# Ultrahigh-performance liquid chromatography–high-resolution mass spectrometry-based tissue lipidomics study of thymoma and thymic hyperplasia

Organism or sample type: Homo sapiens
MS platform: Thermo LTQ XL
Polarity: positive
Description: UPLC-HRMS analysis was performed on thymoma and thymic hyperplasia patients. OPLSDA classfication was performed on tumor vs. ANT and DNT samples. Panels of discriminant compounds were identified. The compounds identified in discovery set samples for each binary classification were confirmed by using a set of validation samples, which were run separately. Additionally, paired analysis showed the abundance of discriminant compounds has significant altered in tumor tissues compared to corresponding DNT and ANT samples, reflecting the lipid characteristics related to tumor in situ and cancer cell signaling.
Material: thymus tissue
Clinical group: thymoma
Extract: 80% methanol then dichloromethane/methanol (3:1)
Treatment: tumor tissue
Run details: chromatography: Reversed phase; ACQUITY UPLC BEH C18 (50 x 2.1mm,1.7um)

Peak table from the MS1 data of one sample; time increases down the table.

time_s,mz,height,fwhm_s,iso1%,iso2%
986,224.195,1.5e4,7,31,-
987,196.748,2.1e4,7,-,-
987,891.682,2.1e4,9,49,18
988,972.798,8.1e4,8,60,-
988,837.815,3.7e4,7,61,20
988,886.903,1.6e4,10,-,-
990,856.858,8.1e4,10,51,9
990,754.690,6.1e4,14,47,-
990,998.814,4.7e4,8,64,-
990,102.309,4.4e4,6,-,-
990,102.421,2.0e4,5,-,-
990,105.200,1.9e4,5,-,-
991,804.779,1.6e4,6,46,-
993,912.799,4.0e4,7,69,21
993,714.616,1.7e4,7,56,-
994,834.753,1.3e5,9,44,12
994,976.830,8.6e4,7,63,22
994,105.424,2.9e4,8,-,-
994,1024.828,2.6e4,8,68,-
995,832.738,1.7e5,10,44,-
995,885.847,4.1e4,8,66,-
995,105.648,3.1e4,5,-,-
995,799.800,2.8e4,9,52,20
995,927.737,2.3e4,6,65,24
996,102.533,1.2e5,7,-,-
996,102.645,7.6e4,6,-,-
996,974.814,7.3e4,8,-,-
998,768.706,1.5e5,10,37,13
998,1143.364,2.6e4,6,87,65
998,1142.363,2.2e4,7,-,-
999,876.784,1.0e5,9,13,-
999,851.709,3.8e4,5,51,17
999,825.692,1.5e4,14,60,-
1000,1000.829,2.9e4,11,62,-
1001,899.695,2.5e4,8,61,-
1002,872.732,1.6e5,7,59,20
1002,875.803,4.3e4,7,-,-
1002,950.796,3.2e4,7,-,-
1002,872.915,3.0e4,5,52,-
1002,872.619,2.5e4,6,79,-
1002,847.786,2.2e4,7,-,-
1002,901.758,2.0e4,3,-,-
1003,100.201,1.2e5,9,-,-
1003,796.727,5.5e4,10,-,-
1003,218.195,4.3e4,7,18,-
1003,273.493,3.5e4,10,-,-
1003,823.743,3.1e4,6,-,-
1003,846.797,2.6e4,6,-,-
1003,198.629,2.5e4,6,-,-
1003,218.446,2.3e4,7,-,-
1003,855.745,2.2e4,7,73,-
1003,872.539,2.1e4,4,228,-
1003,899.897,2.0e4,6,-,-
1003,924.773,1.9e4,5,-,-
1003,873.643,1.9e4,6,-,-
1003,898.576,1.9e4,4,125,-
1003,882.763,1.8e4,6,62,-
1003,898.541,1.6e4,5,178,-
1004,787.800,9.5e4,7,53,14
1004,904.740,6.0e4,9,33,-
1004,919.711,5.2e4,9,52,24
1004,975.817,4.8e4,26,-,-
1004,283.741,4.3e4,7,-,-
1004,224.699,3.6e4,7,29,-
1004,872.992,2.3e4,5,-,-
1004,224.950,1.9e4,7,-,-
1004,930.839,1.9e4,4,-,-
1004,873.080,1.6e4,4,-,-
1004,198.636,1.5e4,11,-,-
1004,102.981,1.3e5,10,-,-
1004,103.092,6.8e4,10,-,-
1004,893.696,6.1e4,8,50,15
1004,196.743,4.8e4,7,-,-
1004,198.632,2.7e4,7,-,-
1004,1026.845,2.2e4,6,73,-
1004,794.523,1.9e4,8,-,-
1004,898.965,1.5e4,7,-,-
1005,877.723,1.3e5,9,52,21
1005,839.832,7.5e4,10,60,19
1005,872.606,1.7e4,7,121,-
1005,872.565,1.7e4,4,-,-
1005,886.903,1.5e4,10,59,-
1006,903.737,8.4e4,11,-,-
1007,858.874,7.7e4,8,52,17
1007,914.933,1.5e4,5,67,-
1008,1052.861,1.5e4,5,81,-
1010,786.778,1.6e4,6,-,-
1011,914.815,1.3e5,6,49,11
1011,978.846,1.1e5,7,62,22
1011,116.143,5.4e4,16,-,-
1011,324.216,3.4e4,10,17,-
1011,105.759,2.6e4,7,-,-
1012,102.757,1.3e5,10,-,-
1012,976.830,9.0e4,11,67,-
1012,102.869,7.7e4,11,-,-
1012,912.799,5.8e4,7,57,-
1012,105.871,2.4e4,6,-,-
1012,940.828,1.7e4,7,-,-
1013,824.769,4.1e4,6,-,-
1013,929.753,2.8e4,7,59,-
